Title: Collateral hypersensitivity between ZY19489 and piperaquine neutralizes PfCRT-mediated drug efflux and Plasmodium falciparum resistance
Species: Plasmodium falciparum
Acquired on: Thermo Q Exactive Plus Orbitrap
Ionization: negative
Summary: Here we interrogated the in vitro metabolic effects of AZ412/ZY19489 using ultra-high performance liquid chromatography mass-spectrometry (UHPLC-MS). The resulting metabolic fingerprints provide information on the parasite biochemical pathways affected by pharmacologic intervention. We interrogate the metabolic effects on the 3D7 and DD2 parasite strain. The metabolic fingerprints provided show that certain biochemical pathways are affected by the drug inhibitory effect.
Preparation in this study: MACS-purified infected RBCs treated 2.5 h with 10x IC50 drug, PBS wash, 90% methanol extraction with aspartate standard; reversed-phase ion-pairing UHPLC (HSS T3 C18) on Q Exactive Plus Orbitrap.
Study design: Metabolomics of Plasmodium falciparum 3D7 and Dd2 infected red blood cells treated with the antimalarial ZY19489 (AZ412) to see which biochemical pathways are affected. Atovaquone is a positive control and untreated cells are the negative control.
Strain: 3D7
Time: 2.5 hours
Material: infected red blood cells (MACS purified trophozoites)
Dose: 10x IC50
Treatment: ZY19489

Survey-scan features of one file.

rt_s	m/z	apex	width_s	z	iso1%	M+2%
1299	625.339	1.1e5	6	-	-	-
1299	531.424	8.4e4	5	-	-	-
1299	604.419	5.9e4	5	-	-	-
1300	855.791	4.2e5	4	1	55	14
1300	395.366	2.0e5	7	1	26	-
1300	441.371	1.4e5	18	1	29	-
1300	397.382	1.4e5	8	1	30	-
1300	459.337	1.4e5	5	1	32	-
1300	877.773	1.3e5	5	1	68	-
1300	561.408	9.1e4	6	-	-	-
1300	759.668	8.4e4	6	1	56	-
1300	560.412	7.2e4	6	-	-	-
1300	493.402	7.1e4	13	-	-	-
1300	654.544	6.5e4	8	-	-	-
1300	586.518	6.2e4	8	-	-	-
1300	485.351	6.1e4	7	-	-	-
1301	286.240	4.0e5	6	1	18	-
1301	492.407	2.7e5	14	1	32	-
1301	433.358	2.3e5	8	1	28	-
1301	503.425	1.4e5	5	1	26	-
1301	416.285	1.4e5	9	-	-	-
1301	441.407	1.3e5	6	1	32	-
1301	348.257	8.1e4	6	-	-	-
1301	392.265	7.9e4	7	-	-	-
1301	547.432	6.7e4	6	-	-	-
1301	448.356	5.8e4	8	-	-	-
1301	806.739	3.2e5	4	1	51	14
1301	460.291	1.2e5	8	-	-	-
1301	427.404	7.9e4	7	-	-	-
1301	460.377	6.0e4	8	-	-	-
1301	456.335	5.8e4	11	-	-	-
1302	417.335	1.1e5	13	-	-	-
1302	510.429	6.6e4	7	-	-	-
1302	743.490	6.3e4	31	1	47	-
1302	478.367	5.6e4	16	-	-	-
1303	424.346	5.3e5	7	1	30	-
1303	414.316	4.6e5	6	-	-	-
1303	378.339	2.9e5	7	1	26	-
1303	357.314	2.0e5	8	1	21	-
1303	373.272	1.6e5	6	-	-	-
1303	416.313	1.5e5	7	1	38	-
1303	466.392	1.2e5	7	1	28	-
1303	487.397	9.3e4	37	-	-	-
1303	605.492	6.1e4	6	-	-	-
1303	453.408	5.6e4	5	-	-	-
1303	421.346	5.5e4	20	-	-	-
1303	597.307	3.6e5	6	1	29	-
1303	481.366	2.2e5	9	1	26	-
1303	338.272	1.5e5	6	-	-	-
1303	395.245	1.3e5	5	1	28	-
1303	399.305	1.3e5	9	-	-	-
1304	470.398	1.3e5	9	1	31	-
1304	662.612	9.1e4	5	1	41	-
1304	452.340	8.1e4	18	-	-	-
1304	468.382	6.6e4	7	-	-	-
1305	425.377	8.0e4	7	-	-	-
1305	486.393	3.3e5	39	-	-	-
1305	365.269	1.3e5	10	-	-	-
1305	510.418	8.0e4	7	-	-	-
1305	426.372	6.7e4	17	-	-	-
1305	478.319	6.4e4	5	-	-	-
1305	429.371	6.2e4	14	-	-	-
1306	442.367	1.8e5	5	1	22	-
1306	451.356	1.7e5	11	1	30	-
1306	344.287	1.6e5	11	-	-	-
1306	379.298	1.4e5	7	1	24	-
1306	500.372	1.3e5	11	1	30	-
1306	379.254	1.1e5	10	-	-	-
1306	792.723	8.9e4	4	1	54	-
1306	378.249	8.6e4	6	-	-	-
1306	478.392	8.4e4	11	-	-	-
1306	388.294	8.0e4	11	-	-	-
1306	499.341	7.4e4	7	-	-	-
1306	425.268	7.4e4	5	-	-	-
1306	473.398	6.6e4	14	-	-	-
1306	412.273	5.7e4	8	-	-	-
1306	272.224	4.9e5	6	1	18	-
1306	519.401	4.9e5	6	1	26	-
1306	509.364	4.1e5	6	1	25	-
1306	518.405	2.3e5	6	-	-	-
1306	389.291	1.6e5	13	1	23	-
1306	334.242	9.7e4	6	-	-	-
1306	425.260	8.2e4	5	-	-	-
1306	769.506	7.9e4	44	1	54	-
1306	377.283	7.4e4	8	-	-	-
1306	556.472	6.4e4	25	-	-	-
1306	295.240	6.2e4	5	-	-	-
1306	324.256	5.6e4	7	-	-	-
1307	495.380	3.4e5	6	1	24	-
1307	317.261	7.7e4	6	-	-	-
1307	827.761	7.2e4	4	1	60	-
1307	472.414	5.6e4	8	-	-	-
1308	522.285	2.9e5	5	1	26	-
1308	517.441	1.2e5	6	-	-	-
1308	455.424	5.6e5	6	1	29	-
1308	483.346	4.4e5	7	1	28	6
1308	561.448	7.4e4	6	-	-	-
1308	606.451	5.7e4	7	-	-	-
1309	471.418	6.8e4	8	-	-	-
1309	428.315	4.2e5	6	1	22	-
